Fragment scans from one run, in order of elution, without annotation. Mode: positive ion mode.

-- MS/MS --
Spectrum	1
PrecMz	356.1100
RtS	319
105.0328(188),
149.0594(999),
160.9880(36),
163.0299(38),
175.1459(31),
179.0031(48),
215.0246(84),
285.0661(37),
311.0820(89),
356.1079(370)

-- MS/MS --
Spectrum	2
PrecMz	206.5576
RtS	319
105.0328(999),
106.0346(114),
106.0522(82),
150.9824(90),
160.9927(137),
165.1145(80),
179.0020(275),
195.0515(373),
197.0118(345),
204.0582(92)

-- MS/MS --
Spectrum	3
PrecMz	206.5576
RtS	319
77.0371(51),
96.0514(51),
105.0323(999),
149.0545(70),
160.9908(58),
165.1158(76),
177.0549(62),
179.0042(288),
195.0501(226),
197.0139(485)

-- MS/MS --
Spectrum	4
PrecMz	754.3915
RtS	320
149.0607(65),
299.2595(700),
300.2630(181),
337.1061(446),
338.1120(92),
422.2675(158),
440.2784(999),
441.2060(548),
441.2808(350),
442.2117(182)

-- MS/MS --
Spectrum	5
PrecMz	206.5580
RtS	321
105.0333(999),
106.0390(154),
148.0887(130),
150.9864(148),
160.9848(74),
165.1134(115),
179.0006(283),
195.0522(130),
197.0130(196),
204.0522(113)

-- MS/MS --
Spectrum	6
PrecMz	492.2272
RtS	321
105.0339(95),
149.0600(206),
179.0008(66),
197.0121(62),
215.0249(63),
334.0973(999),
335.0989(85),
371.0823(48),
475.1056(93),
476.1088(30)

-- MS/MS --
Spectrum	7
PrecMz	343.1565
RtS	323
105.0336(516),
149.0596(253),
163.0762(999),
164.0824(115),
182.9891(64),
192.1019(68),
231.0643(62),
247.0752(60),
281.0400(94),
283.0238(283)

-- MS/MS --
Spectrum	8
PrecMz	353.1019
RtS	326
83.0857(35),
233.0793(999),
234.0828(107),
351.2059(32),
353.1002(587)

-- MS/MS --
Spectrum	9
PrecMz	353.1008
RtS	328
111.0010(50),
153.8944(72),
161.1366(72),
217.1538(51),
233.0791(999),
234.0840(180),
335.2609(62),
338.2044(50),
351.2118(63),
353.1026(625)

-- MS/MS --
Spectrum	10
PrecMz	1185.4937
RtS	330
383.2315(54),
945.4039(74),
945.4420(56),
1005.4213(85),
1006.4453(66),
1065.4458(117),
1066.4805(67),
1125.4639(229),
1126.4795(62),
1185.4935(999)

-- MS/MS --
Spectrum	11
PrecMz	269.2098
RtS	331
174.0798(87),
183.1093(78),
230.8216(125),
231.0534(113),
237.1201(84),
240.1135(84),
249.0614(308),
251.0779(87),
259.2904(96),
269.2081(999)

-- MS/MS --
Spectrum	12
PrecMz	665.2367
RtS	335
337.1047(460),
338.1066(129),
339.1078(27),
351.1212(999),
352.1256(236),
353.1342(27),
663.3289(47)

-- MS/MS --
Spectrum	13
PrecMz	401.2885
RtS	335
104.8573(18),
163.0736(41),
175.0752(23),
177.1655(17),
258.1451(19),
263.2576(17),
345.1439(24),
345.1697(25),
395.7083(26),
401.2861(999)

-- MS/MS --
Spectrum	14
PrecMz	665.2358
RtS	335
337.0320(20),
337.1051(796),
338.1062(139),
339.1103(29),
351.1209(999),
352.1260(254),
353.1255(31),
663.4245(24)

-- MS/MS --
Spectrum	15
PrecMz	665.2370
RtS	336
177.1129(21),
337.1044(963),
338.1078(200),
339.1116(23),
351.1206(999),
352.1263(296),
353.1238(43),
663.3389(22),
663.4224(33)

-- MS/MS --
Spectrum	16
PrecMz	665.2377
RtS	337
133.0850(48),
233.0748(22),
337.1062(762),
338.1095(242),
351.1213(999),
352.1234(263),
353.1268(29),
363.7086(22),
663.3407(24),
663.4272(100)

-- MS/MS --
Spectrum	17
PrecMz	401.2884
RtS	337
163.0275(20),
232.1404(17),
272.1527(19),
302.9908(18),
312.1973(18),
334.9923(16),
368.8746(16),
399.2363(26),
399.3096(33),
401.2881(999)

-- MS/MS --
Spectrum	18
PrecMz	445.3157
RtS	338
85.0271(22),
123.1195(26),
149.1015(29),
189.1250(25),
221.1725(36),
231.1196(25),
324.8387(25),
329.1525(23),
434.2163(24),
445.3133(999)

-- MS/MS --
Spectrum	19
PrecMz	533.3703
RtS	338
149.0595(616),
193.0853(111),
233.0743(66),
296.1664(54),
297.2726(47),
307.1214(240),
468.2261(60),
485.1292(59),
531.3588(195),
533.3692(999)

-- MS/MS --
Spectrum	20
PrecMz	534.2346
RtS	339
105.0342(36),
113.0573(50),
149.0598(999),
150.0635(130),
193.0847(250),
307.1172(398),
308.1259(40),
351.1370(92),
531.3760(56),
532.3655(70)

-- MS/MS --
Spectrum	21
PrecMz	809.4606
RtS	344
337.1045(999),
338.1083(190),
339.1107(30),
495.3450(216),
496.3437(45)

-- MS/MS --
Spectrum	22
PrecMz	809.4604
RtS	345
149.0599(40),
337.1042(999),
338.1094(181),
339.1120(51),
353.2332(27),
453.3075(27),
495.2669(53),
495.3439(228),
496.3505(97),
621.8179(31)

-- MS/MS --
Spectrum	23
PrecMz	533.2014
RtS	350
163.0746(255),
197.0139(155),
215.0219(118),
362.1308(999),
363.1301(215),
495.3419(353),
496.3467(109),
503.1539(166),
531.3229(180),
531.3688(433)

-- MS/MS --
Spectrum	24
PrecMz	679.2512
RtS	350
335.2187(21),
337.1049(999),
338.1083(184),
339.1131(35),
365.1350(546),
366.1396(146),
367.1428(31),
676.4020(33),
676.9065(24)

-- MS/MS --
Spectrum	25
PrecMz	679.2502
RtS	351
337.1042(999),
338.1088(166),
339.1115(31),
365.1366(611),
366.1393(173),
367.1384(24),
676.4042(46),
676.8949(26)

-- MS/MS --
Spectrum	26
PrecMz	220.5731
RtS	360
105.0326(999),
150.9861(185),
163.0733(373),
179.0079(187),
197.0137(284),
209.0286(148),
209.0662(384),
212.9846(108),
215.0253(472),
218.0704(150)

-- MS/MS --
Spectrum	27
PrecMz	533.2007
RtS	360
105.0335(97),
163.0758(165),
197.0128(34),
301.1115(56),
362.1292(999),
363.1295(123),
399.1112(70),
503.1391(153),
504.1414(50),
521.1478(51)

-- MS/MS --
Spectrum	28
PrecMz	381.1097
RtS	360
81.0688(185),
95.0777(188),
119.0877(102),
161.1335(132),
211.9683(112),
264.2730(122),
301.2510(208),
302.2505(139),
351.0265(105),
381.1137(999)

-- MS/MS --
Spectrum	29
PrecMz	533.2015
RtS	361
105.0337(97),
163.0751(214),
197.0138(55),
301.1118(49),
362.1286(999),
363.1330(102),
399.1119(97),
503.1379(177),
504.1355(37),
521.1505(59)

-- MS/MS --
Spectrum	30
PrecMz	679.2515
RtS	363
89.0603(44),
133.0880(44),
177.1113(27),
337.1051(262),
338.1103(71),
365.1361(999),
366.1406(206),
367.1405(24)

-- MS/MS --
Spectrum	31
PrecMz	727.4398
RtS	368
89.0592(65),
133.0858(96),
177.1126(75),
221.1397(38),
247.2065(32),
291.2306(31),
716.4461(51),
724.9586(510),
725.4600(384),
727.4364(999)

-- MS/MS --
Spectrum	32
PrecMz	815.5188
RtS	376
89.0584(21),
133.0841(20),
375.1965(14),
518.3043(14),
811.5049(23),
811.5537(30),
812.5610(24),
813.4722(17),
813.5179(25),
815.5129(999)

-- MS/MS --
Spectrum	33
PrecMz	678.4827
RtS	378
89.0600(180),
133.0870(141),
291.2365(104),
337.1031(504),
365.1358(999),
366.1390(197),
379.1479(252),
380.1479(85),
661.4537(76),
678.4800(553)

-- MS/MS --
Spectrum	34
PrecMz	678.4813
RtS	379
85.1015(79),
133.0886(95),
291.2269(70),
337.1050(569),
338.1051(88),
365.1360(999),
366.1355(152),
379.1523(206),
661.4459(101),
678.4767(345)

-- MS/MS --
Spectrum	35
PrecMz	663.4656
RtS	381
184.0717(45),
323.2574(142),
324.2609(20),
337.1051(34),
361.2722(69),
362.2781(20),
365.1374(128),
661.3803(22),
661.4516(112),
663.4665(999)

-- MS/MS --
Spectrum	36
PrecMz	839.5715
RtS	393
89.0587(7),
133.0852(14),
501.2641(7),
818.5949(6),
835.6170(34),
836.6174(22),
839.5699(999)

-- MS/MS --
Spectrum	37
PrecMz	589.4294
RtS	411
99.0806(17),
252.7397(12),
345.2452(12),
391.0101(13),
414.2323(13),
516.2841(15),
586.4660(27),
587.3610(12),
587.4132(42),
589.4294(999)

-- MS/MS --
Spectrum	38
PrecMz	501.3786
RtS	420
88.0509(10),
142.9474(11),
155.0107(13),
229.0354(10),
328.2296(18),
328.7073(10),
479.2508(13),
499.2794(10),
499.3802(241),
501.3760(999)

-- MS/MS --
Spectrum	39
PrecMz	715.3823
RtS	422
89.0595(35),
133.0841(40),
221.1436(31),
337.1052(999),
338.1090(159),
401.2655(102),
615.4284(92),
616.4177(35),
713.3717(21),
713.4180(27)

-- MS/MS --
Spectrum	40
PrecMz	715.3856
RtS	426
337.1054(999),
338.1065(164),
401.2648(114),
402.2661(34)

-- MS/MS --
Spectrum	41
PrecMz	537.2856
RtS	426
89.0585(209),
133.0848(152),
177.1184(112),
421.2386(178),
422.2423(181),
437.2697(145),
509.2975(176),
523.4164(181),
535.3782(166),
537.2922(999)

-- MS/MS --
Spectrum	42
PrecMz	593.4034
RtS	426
232.0905(78),
393.3460(146),
411.3622(855),
412.3663(336),
589.4304(131),
590.4305(660),
591.3104(162),
591.3868(140),
591.4319(367),
593.4036(999)

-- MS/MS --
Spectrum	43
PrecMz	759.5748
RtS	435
379.1862(28),
379.2821(218),
380.2889(48),
381.2758(26),
401.2664(21),
403.2160(21),
403.2829(999),
404.2892(249)

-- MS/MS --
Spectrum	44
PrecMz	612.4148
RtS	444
108.0561(40),
233.1732(66),
353.3760(40),
411.3709(60),
609.3109(44),
609.3757(39),
609.9400(62),
610.4037(57),
610.4815(45),
612.4183(999)

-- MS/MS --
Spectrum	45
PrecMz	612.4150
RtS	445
179.0691(39),
186.1223(47),
244.1660(68),
291.2119(51),
568.7359(39),
608.8845(78),
609.3828(44),
609.9353(55),
610.4351(58),
612.4147(999)

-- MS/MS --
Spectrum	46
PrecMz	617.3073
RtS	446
259.0349(60),
269.1286(46),
315.0995(70),
317.1721(56),
613.4207(46),
613.9195(50),
614.4210(53),
615.3776(52),
615.4275(73),
617.3038(999)

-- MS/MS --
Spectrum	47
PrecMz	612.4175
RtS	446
157.1240(40),
175.1368(50),
179.0711(39),
180.9925(40),
186.1366(48),
215.1420(55),
244.1684(45),
609.3423(64),
609.9379(63),
612.4146(999)

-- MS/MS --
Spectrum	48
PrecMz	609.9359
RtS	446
99.0806(737),
133.0922(427),
175.1362(475),
186.1162(427),
331.2171(873),
419.2199(466),
564.3904(534),
574.7114(388),
601.4359(378),
608.3802(999)

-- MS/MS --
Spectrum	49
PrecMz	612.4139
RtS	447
87.0416(61),
115.0752(50),
117.0926(148),
186.1239(85),
215.1431(58),
259.0396(54),
273.1885(89),
337.1075(52),
609.3333(115),
612.4124(999)

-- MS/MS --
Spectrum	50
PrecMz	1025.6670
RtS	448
87.0435(61),
125.0977(52),
259.1179(46),
262.8997(50),
365.1371(52),
615.5652(52),
980.6381(93),
1021.7054(47),
1022.7242(85),
1025.6616(999)

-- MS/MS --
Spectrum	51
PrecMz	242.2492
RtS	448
83.0857(40),
84.0830(69),
95.0832(97),
121.1435(60),
125.1343(64),
142.9523(52),
189.1284(40),
235.9568(47),
242.2498(999)

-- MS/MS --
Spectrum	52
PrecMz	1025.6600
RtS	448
87.0447(46),
403.2955(80),
937.6843(44),
979.6605(56),
980.6655(48),
991.5932(48),
1021.6964(150),
1022.6752(46),
1022.7295(61),
1025.6597(999)

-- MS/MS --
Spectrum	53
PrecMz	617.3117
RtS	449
269.1352(99),
315.0992(116),
316.1122(106),
389.1649(97),
401.2870(75),
600.4398(75),
613.9160(77),
614.4418(78),
615.4094(107),
617.3071(999)

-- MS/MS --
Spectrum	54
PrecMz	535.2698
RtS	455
282.2823(64),
405.2162(56),
420.2303(47),
434.2478(52),
435.2567(56),
447.2169(134),
507.2713(83),
532.3680(70),
533.3778(87),
535.2710(999)

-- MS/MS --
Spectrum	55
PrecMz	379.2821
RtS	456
98.9817(71),
142.9477(68),
147.1205(65),
165.1640(74),
179.1826(108),
199.1493(99),
210.1886(86),
361.1849(62),
377.2489(99),
379.2792(999)

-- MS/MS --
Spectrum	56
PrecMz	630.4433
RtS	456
81.0306(184),
115.0744(187),
117.0915(999),
175.1330(250),
176.1364(156),
186.1249(372),
233.1773(332),
445.3172(184),
619.8983(255),
620.4114(289)

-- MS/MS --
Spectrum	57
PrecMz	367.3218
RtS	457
95.0870(60),
97.1008(25),
109.0966(28),
121.0997(39),
135.1181(32),
136.1182(21),
180.0057(24),
191.1781(29),
289.2928(29),
365.1353(999)

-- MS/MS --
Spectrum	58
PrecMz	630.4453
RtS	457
81.0319(321),
117.0911(999),
175.1351(596),
186.1258(407),
215.1502(645),
233.1729(281),
273.1835(208),
505.3220(215),
619.3845(261),
619.8976(298)

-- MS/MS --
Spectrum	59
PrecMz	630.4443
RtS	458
81.0300(175),
99.0808(259),
117.0901(999),
175.1341(651),
186.1246(955),
215.1484(475),
244.1690(235),
291.2199(184),
313.1970(191),
619.3870(217)

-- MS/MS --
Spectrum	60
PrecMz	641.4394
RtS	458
117.0906(123),
175.1314(67),
186.1255(46),
244.1658(74),
325.2000(90),
337.1033(95),
638.9460(66),
639.4333(57),
639.4702(58),
641.4365(999)

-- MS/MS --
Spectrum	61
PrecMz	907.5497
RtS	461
197.1274(36),
447.3243(38),
452.1389(37),
489.3423(46),
522.3632(37),
598.0251(39),
714.4801(49),
877.5023(37),
905.6076(100),
907.5490(999)

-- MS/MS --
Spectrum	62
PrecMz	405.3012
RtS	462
101.0623(94),
111.1146(99),
149.0968(67),
149.1338(88),
161.0123(64),
261.0711(64),
305.7545(80),
315.6989(115),
327.2590(88),
405.2952(999)

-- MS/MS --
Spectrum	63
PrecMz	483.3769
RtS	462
137.0557(13),
189.1167(54),
227.1274(24),
233.1776(13),
239.2417(20),
301.2070(16),
480.5491(53),
481.3619(175),
481.5604(20),
483.3790(999)

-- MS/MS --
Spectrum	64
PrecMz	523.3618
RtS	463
107.0840(104),
142.9428(104),
184.8928(82),
195.1251(95),
251.2082(116),
273.0542(85),
520.3150(325),
520.8301(155),
521.3370(162),
523.3570(999)

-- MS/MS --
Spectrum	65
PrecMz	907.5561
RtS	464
252.1009(29),
319.2207(30),
393.8916(30),
489.3384(31),
524.3215(40),
801.4527(37),
903.6006(37),
905.0518(33),
905.6125(69),
907.5521(999)

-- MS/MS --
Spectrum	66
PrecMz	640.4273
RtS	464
116.0820(101),
243.1556(115),
325.1968(205),
330.2165(104),
337.1036(239),
338.1117(141),
365.1270(107),
630.4320(124),
637.4227(135),
640.4200(999)

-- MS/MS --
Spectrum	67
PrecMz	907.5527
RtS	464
261.1852(55),
338.1883(47),
459.2140(45),
489.3485(55),
534.3840(62),
688.4138(52),
828.4963(47),
903.7310(64),
905.6145(52),
907.5513(999)

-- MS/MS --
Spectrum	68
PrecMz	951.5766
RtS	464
313.2323(43),
337.0966(33),
401.2245(33),
461.3565(40),
920.6935(33),
947.6318(43),
948.6606(36),
949.5929(46),
949.6330(44),
951.5757(999)

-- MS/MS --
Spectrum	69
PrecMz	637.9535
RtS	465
115.0799(309),
175.1345(513),
233.1845(315),
297.2146(243),
325.2022(999),
337.1079(605),
634.4058(276),
634.9228(263),
635.2902(223),
637.9493(493)

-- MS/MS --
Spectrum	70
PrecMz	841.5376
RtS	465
87.0421(81),
367.1140(161),
401.2909(76),
445.3152(218),
463.2376(87),
489.3420(242),
551.3009(77),
838.5823(126),
838.6674(81),
841.5409(999)

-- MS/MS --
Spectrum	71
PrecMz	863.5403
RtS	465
118.0796(46),
486.9249(47),
489.3399(49),
525.2795(88),
551.3208(72),
554.3097(55),
859.5408(97),
861.5288(57),
861.6014(69),
863.5287(999)

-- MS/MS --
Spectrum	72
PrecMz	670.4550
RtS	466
117.0938(95),
244.1732(54),
273.1866(84),
365.1305(125),
660.4641(57),
664.3987(54),
667.5229(229),
667.9792(103),
668.5076(192),
670.4623(999)

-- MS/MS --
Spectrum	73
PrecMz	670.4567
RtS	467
117.0925(88),
175.1312(63),
233.1720(65),
331.2058(62),
365.1394(83),
366.1360(58),
659.4714(101),
667.5137(172),
668.5279(75),
670.4611(999)

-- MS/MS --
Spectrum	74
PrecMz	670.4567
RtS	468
175.1367(42),
215.1469(60),
244.1693(50),
325.2008(48),
365.1315(54),
563.3834(50),
659.9653(45),
667.9785(83),
668.4844(86),
670.4588(999)

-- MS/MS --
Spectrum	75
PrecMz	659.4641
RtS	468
81.0310(231),
117.0920(999),
175.1296(183),
186.1229(388),
215.1407(299),
233.1652(185),
244.1585(253),
273.1807(140),
291.2191(231),
447.2953(144)

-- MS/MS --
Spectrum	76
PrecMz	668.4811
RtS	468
117.0903(700),
215.1438(257),
233.1759(169),
244.1689(189),
337.0987(206),
358.2685(212),
659.4708(271),
665.4402(999),
666.4385(316),
668.4877(604)

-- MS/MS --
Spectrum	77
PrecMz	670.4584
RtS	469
117.0906(67),
175.1311(97),
233.1783(44),
273.1852(63),
365.1281(48),
659.9650(45),
667.5089(56),
667.9824(70),
668.5047(36),
670.4583(999)

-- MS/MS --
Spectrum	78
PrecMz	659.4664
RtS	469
81.0299(289),
117.0905(999),
157.1052(247),
175.1326(856),
186.1243(238),
233.1766(603),
244.1660(563),
291.2165(253),
302.2122(274),
657.4537(210)

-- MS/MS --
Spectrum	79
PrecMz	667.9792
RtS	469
117.0922(598),
175.1338(504),
186.1229(418),
233.1792(267),
244.1683(394),
273.1854(284),
365.1375(394),
665.4329(792),
666.4499(338),
667.9796(999)

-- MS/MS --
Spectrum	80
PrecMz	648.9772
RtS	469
108.0852(63),
115.0751(72),
117.0907(272),
118.0933(54),
175.1311(259),
204.1522(56),
233.1745(90),
337.1044(999),
338.1099(132),
647.4400(66)

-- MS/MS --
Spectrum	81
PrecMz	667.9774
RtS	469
81.0286(163),
117.0896(554),
175.1334(220),
186.1277(244),
215.1451(203),
233.1752(309),
357.2610(192),
665.4382(456),
666.4370(224),
667.9766(999)

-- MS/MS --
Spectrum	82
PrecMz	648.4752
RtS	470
108.0887(77),
117.0895(219),
146.1138(55),
175.1342(419),
176.1320(45),
204.1571(105),
233.1741(186),
262.1934(82),
337.1028(999),
338.1022(107)

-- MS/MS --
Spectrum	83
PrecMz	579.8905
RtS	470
87.0421(999),
159.1054(278),
200.1344(251),
267.1454(364),
323.2316(251),
365.1202(251),
413.3140(238),
530.8411(251),
577.3844(681),
579.8829(331)

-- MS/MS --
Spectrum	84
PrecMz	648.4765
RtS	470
115.0756(96),
117.0919(287),
166.1256(76),
175.1341(344),
204.1550(168),
233.1737(104),
291.2112(54),
337.0678(58),
337.1044(999),
338.1120(317)

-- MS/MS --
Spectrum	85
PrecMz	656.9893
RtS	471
81.0300(197),
115.0753(380),
117.0904(999),
175.1367(382),
186.1243(410),
215.1450(195),
233.1734(247),
244.1681(244),
389.2527(259),
429.2870(242)

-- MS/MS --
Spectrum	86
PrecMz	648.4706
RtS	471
87.0440(61),
101.0953(58),
108.0860(70),
117.0908(256),
175.1348(137),
204.1514(75),
233.1743(112),
337.1042(999),
338.1055(124),
339.1171(64)

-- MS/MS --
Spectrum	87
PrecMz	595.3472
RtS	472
310.3173(68),
327.3375(89),
338.1095(55),
421.3505(66),
539.2863(95),
543.7668(55),
593.2563(53),
593.4526(55),
593.5944(52),
595.3488(999)

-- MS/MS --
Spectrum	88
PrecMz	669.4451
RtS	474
99.0798(117),
175.1295(191),
244.1699(124),
365.1409(180),
407.2029(250),
666.4396(181),
666.9705(146),
667.4527(228),
667.5197(189),
669.4518(999)

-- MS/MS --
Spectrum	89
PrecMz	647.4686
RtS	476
86.1076(65),
117.0880(101),
166.1249(60),
175.1357(101),
233.1738(62),
337.1055(999),
338.1071(86),
365.1374(57),
645.4084(69),
645.4871(133)

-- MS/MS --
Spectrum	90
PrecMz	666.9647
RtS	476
115.0783(208),
164.9284(158),
185.1165(166),
272.1786(208),
325.2084(208),
358.2500(162),
365.1227(181),
663.4555(336),
664.4590(328),
665.4409(999)

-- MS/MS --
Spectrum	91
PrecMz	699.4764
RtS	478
117.0907(114),
175.1290(42),
186.1256(56),
233.1721(42),
291.2102(30),
302.2077(47),
688.4893(56),
697.0049(114),
697.5021(100),
699.4763(999)

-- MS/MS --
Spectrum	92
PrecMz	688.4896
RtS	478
117.0906(999),
175.1308(553),
186.1300(387),
215.1312(169),
233.1730(353),
244.1672(309),
313.1987(209),
479.2612(197),
685.4585(334),
688.4859(209)

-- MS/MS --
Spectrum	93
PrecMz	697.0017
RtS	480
101.0689(161),
117.0905(484),
175.1351(208),
215.1492(282),
233.1787(155),
244.1684(348),
302.2167(214),
689.4841(230),
693.4377(155),
697.0086(999)

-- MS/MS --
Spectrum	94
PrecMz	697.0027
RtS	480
117.0917(913),
175.1297(330),
186.1214(561),
233.1678(213),
244.1716(704),
447.2962(231),
564.4141(199),
688.4857(203),
689.5067(220),
697.0010(999)

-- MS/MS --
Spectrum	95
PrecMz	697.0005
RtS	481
117.0920(909),
175.1295(422),
215.1468(431),
233.1729(443),
244.1704(349),
447.2822(400),
563.3820(353),
688.4742(344),
688.9917(452),
696.9961(999)

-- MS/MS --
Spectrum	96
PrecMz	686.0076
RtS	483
99.0782(389),
117.0924(656),
186.1241(999),
215.1466(412),
233.1787(624),
244.1656(366),
331.2252(343),
447.3001(484),
563.3692(427),
621.4213(329)

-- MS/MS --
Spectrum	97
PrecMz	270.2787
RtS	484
85.1003(32),
97.1021(61),
164.9266(63),
185.1561(38),
230.1407(55),
252.2628(34),
255.1345(51),
270.2815(999)

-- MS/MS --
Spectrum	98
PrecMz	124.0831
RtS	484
82.0644(54),
115.9631(54),
124.0868(999)

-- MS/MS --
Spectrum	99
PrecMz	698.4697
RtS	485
117.0898(111),
186.1219(122),
331.2281(107),
337.0988(101),
389.2476(126),
505.3337(107),
695.4521(199),
696.4905(207),
696.9307(103),
698.4722(999)

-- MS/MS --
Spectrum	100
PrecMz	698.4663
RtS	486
186.1278(180),
244.1640(164),
273.1786(120),
289.1992(115),
329.1964(130),
337.1062(130),
695.4604(187),
695.9938(170),
696.4911(222),
698.4725(999)

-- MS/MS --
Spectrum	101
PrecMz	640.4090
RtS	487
87.0437(342),
229.1412(118),
258.1647(82),
325.1994(114),
337.1078(161),
617.9011(78),
637.8926(80),
637.9405(207),
638.4318(296),
640.4079(999)

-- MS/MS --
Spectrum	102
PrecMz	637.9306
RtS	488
87.0421(790),
283.2619(372),
287.1826(272),
325.1954(500),
337.1031(659),
635.3867(295),
635.4362(291),
635.7064(350),
636.4174(481),
637.9277(999)

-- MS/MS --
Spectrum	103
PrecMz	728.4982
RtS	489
117.0895(102),
175.1299(65),
186.1242(55),
233.1729(40),
724.5900(50),
724.9796(44),
725.6127(60),
726.0229(233),
726.5219(161),
728.4983(999)

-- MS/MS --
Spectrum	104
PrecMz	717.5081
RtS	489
81.0310(212),
117.0886(999),
175.1361(495),
186.1242(170),
215.1487(283),
233.1723(266),
244.1712(266),
337.1003(295),
371.2475(170),
389.2522(251)

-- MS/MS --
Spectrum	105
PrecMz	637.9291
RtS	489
87.0449(761),
117.0891(242),
326.1941(277),
337.0986(603),
617.4501(207),
617.9014(211),
635.3952(238),
635.4547(269),
635.9520(326),
637.9278(999)

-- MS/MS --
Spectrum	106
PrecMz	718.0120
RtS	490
117.0901(999),
175.1319(310),
186.1279(250),
215.1425(119),
233.1740(262),
244.1624(185),
273.1874(130),
302.2062(137),
313.1957(154),
389.2478(129)

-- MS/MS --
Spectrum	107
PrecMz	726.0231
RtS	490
117.0928(516),
175.1332(696),
215.1448(300),
233.1728(242),
447.2875(239),
717.5081(239),
723.3835(250),
723.6031(622),
724.4797(571),
726.0245(999)

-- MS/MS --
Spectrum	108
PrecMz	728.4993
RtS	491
117.0907(57),
175.1350(49),
186.1243(62),
215.1423(35),
244.1679(40),
273.1869(38),
724.9686(35),
726.0248(163),
726.5226(84),
728.4974(999)

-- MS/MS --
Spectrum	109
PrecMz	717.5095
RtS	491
99.0824(389),
115.0746(427),
117.0897(999),
175.1340(712),
186.1244(681),
215.1471(640),
233.1736(528),
244.1667(761),
273.1866(370),
389.2504(350)

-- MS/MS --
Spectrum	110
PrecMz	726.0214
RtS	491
117.0917(490),
175.1313(500),
186.1252(279),
233.1783(281),
244.1725(261),
302.2098(319),
723.4741(259),
723.5988(367),
724.4695(356),
726.0223(999)

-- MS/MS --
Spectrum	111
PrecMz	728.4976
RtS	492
117.0894(67),
175.1370(26),
186.1247(33),
215.1443(36),
244.1676(67),
291.2221(40),
563.3778(24),
726.0206(126),
726.5238(133),
728.4997(999)

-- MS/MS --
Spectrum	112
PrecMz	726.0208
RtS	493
117.0911(531),
175.1337(248),
244.1646(231),
273.1877(170),
447.2924(163),
563.3813(160),
722.5969(311),
723.3986(185),
724.4670(440),
726.0164(999)

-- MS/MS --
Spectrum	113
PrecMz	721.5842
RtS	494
117.0908(605),
175.1331(383),
186.1234(204),
233.1716(181),
244.1678(207),
291.2224(184),
447.2873(295),
505.3296(177),
622.4180(214),
721.5839(999)

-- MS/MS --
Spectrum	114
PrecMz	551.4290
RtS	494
95.0875(687),
123.0779(702),
131.0824(749),
146.1027(562),
219.1748(811),
261.1114(593),
337.1075(999),
399.3169(624),
459.3552(609),
549.3807(562)

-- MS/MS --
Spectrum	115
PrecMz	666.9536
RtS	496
87.0436(749),
117.0900(331),
203.1294(320),
311.3030(534),
325.1939(267),
537.4601(273),
599.4326(395),
647.4444(302),
665.4237(447),
666.9482(999)

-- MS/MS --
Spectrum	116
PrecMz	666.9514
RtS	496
87.0439(999),
200.1211(146),
365.1369(169),
478.3666(110),
599.4352(190),
646.9257(179),
647.4492(133),
664.4659(164),
665.4111(128),
666.9500(699)

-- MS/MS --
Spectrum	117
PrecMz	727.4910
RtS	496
115.0753(170),
117.0912(218),
215.1432(93),
273.1877(78),
724.4871(98),
724.9689(137),
725.0113(163),
725.4744(111),
725.5124(102),
727.4940(999)

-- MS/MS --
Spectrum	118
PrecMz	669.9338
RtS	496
87.0432(309),
203.1234(72),
337.1030(58),
365.1308(50),
600.4276(54),
646.9335(52),
666.9612(240),
667.4562(244),
667.9630(101),
669.9298(999)

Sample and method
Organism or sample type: Homo sapiens
MS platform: maXis
Material: feces
Study: Danone fermentation study
Repository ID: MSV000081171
